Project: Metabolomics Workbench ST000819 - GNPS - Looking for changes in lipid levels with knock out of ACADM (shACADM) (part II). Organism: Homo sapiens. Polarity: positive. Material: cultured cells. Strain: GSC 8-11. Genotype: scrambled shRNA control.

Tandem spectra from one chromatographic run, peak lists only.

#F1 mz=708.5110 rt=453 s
[495.2643,0.107], [551.3271,0.148], [567.5577,0.094], [607.3874,0.242], [663.4511,0.471], [708.5085,1.000]

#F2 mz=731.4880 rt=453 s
[279.2683,0.042], [313.2742,0.196], [314.2768,0.159], [339.2885,0.660], [340.2919,0.643], [341.3058,0.070], [342.3081,0.076], [364.2604,0.434],
[365.2641,0.363], [367.3198,0.846], [368.3230,1.000], [392.2927,0.351], [393.2955,0.313], [418.3068,0.107], [419.3105,0.115], [462.2975,0.041],
[463.3023,0.055], [490.3271,0.054], [491.3324,0.079], [589.5532,0.058], [590.5570,0.998], [713.5681,0.118], [731.4819,0.199]

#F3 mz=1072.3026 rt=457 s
[221.0825,0.007], [223.0628,0.009], [281.0525,0.028], [295.1069,0.008], [297.0844,0.013], [341.0172,0.033], [355.0694,0.127], [371.1003,0.138],
[415.0350,0.009], [429.0877,0.093], [445.1189,0.094], [503.1066,0.049], [519.1349,0.021], [664.4550,0.010], [815.2281,0.010], [1021.1929,0.006],
[1037.2653,0.093], [1037.3071,0.010], [1072.3015,1.000]

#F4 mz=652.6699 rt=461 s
[59.0646,0.012], [88.1135,0.145], [282.2765,0.010], [299.3036,0.008], [309.3270,0.009], [310.3094,0.010], [327.3355,0.007], [565.5642,0.112],
[652.6672,1.000]

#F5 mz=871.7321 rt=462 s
[184.0721,0.098], [686.6149,0.096], [813.6752,1.000], [871.7231,0.231]

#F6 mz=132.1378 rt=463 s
[58.0687,0.112], [72.0838,0.038], [86.0988,0.934], [90.0933,0.043], [100.1144,0.043], [114.1294,0.067], [115.1370,0.039], [132.1398,1.000]

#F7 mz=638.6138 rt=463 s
[59.0630,0.072], [290.2534,0.043], [313.2709,0.110], [314.2751,0.274], [315.2782,0.115], [339.2852,0.038], [340.2889,0.038], [363.2824,0.041],
[363.3024,0.035], [364.2901,0.150], [365.2943,0.106], [523.4747,0.079], [565.5616,0.047], [602.6083,0.050], [603.5261,0.798], [620.5800,0.042],
[621.5311,0.412], [638.6210,1.000]

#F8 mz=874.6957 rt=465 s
[184.0725,0.104], [689.6368,0.046], [816.6449,1.000]

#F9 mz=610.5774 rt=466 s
[59.0650,0.108], [309.2404,0.073], [311.2542,0.158], [313.2733,0.176], [337.2696,0.125], [339.2845,0.079], [339.2977,0.102], [341.3028,0.244],
[534.5311,0.113], [565.5464,0.049], [565.5676,0.353], [575.4999,1.000], [575.7780,0.049], [593.5161,0.110]

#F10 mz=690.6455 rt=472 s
[59.0647,0.061], [341.2978,0.019], [575.4959,0.197], [575.5220,0.074], [591.5851,0.024], [654.5671,0.026], [655.5358,0.016], [655.5701,0.360],
[673.5208,0.046], [673.5725,0.093], [690.6427,1.000]

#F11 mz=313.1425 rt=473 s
[59.0628,0.088], [59.0703,0.056], [65.0444,0.048], [91.0557,0.748], [109.1053,0.042], [121.0346,0.051], [149.0223,1.000], [149.0448,0.049],
[170.1181,0.052], [183.1018,0.072], [205.0844,0.290], [212.1234,0.164], [239.0768,0.072], [239.2416,0.041], [257.2473,0.189], [296.2278,0.103],
[313.1455,0.674]

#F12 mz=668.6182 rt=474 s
[74.0982,0.272], [100.1145,0.083], [385.2749,1.000], [559.5497,0.065], [577.5704,0.318], [595.5853,0.102], [608.4491,0.048], [608.4734,0.048],
[650.6417,0.058], [651.5414,0.104], [666.3937,0.050]
